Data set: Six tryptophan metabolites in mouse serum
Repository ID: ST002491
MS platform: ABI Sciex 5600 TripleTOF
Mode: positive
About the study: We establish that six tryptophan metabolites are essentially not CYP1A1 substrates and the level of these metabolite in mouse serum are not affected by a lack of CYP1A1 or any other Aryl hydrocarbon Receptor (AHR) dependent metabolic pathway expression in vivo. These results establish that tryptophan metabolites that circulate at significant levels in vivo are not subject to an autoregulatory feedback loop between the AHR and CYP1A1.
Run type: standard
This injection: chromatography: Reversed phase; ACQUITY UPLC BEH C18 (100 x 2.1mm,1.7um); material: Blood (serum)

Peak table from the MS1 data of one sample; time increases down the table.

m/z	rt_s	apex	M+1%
471.2329	723	2.3e2	-
373.1837	723	9.7e1	-
309.1684	723	7.3e1	-
279.0923	725	1.5e2	-
230.2475	728	4.1e2	-
173.0780	728	2.2e2	-
313.1445	728	1.6e2	-
481.2583	728	1.6e2	-
657.2306	728	1.2e2	-
229.1435	728	1.0e2	-
123.0983	728	1.0e2	-
293.1379	728	9.8e1	-
295.1892	728	8.8e1	-
193.0837	728	8.5e1	-
186.2212	730	2.4e2	-
334.1632	730	2.2e2	-
150.1273	730	1.9e2	-
371.2399	730	1.6e2	-
237.1088	730	1.3e2	-
271.0924	730	1.2e2	-
355.1097	730	1.0e2	-
97.9550	730	9.8e1	-
523.3533	730	9.0e1	-
283.1534	730	8.1e1	-
332.2077	733	8.4e2	-
431.2623	733	3.1e2	-
113.0590	733	2.2e2	-
437.2390	733	1.2e2	-
371.1040	733	8.2e1	-
149.0231	736	7.5e2	-
348.2012	736	4.8e2	-
376.2334	736	2.3e2	-
271.1881	736	2.3e2	-
425.1668	736	1.7e2	-
295.1535	736	1.3e2	-
746.6094	736	1.3e2	-
263.1626	736	8.6e1	-
436.2549	738	7.5e2	-
392.2283	738	5.2e2	-
125.0924	738	6.6e1	-
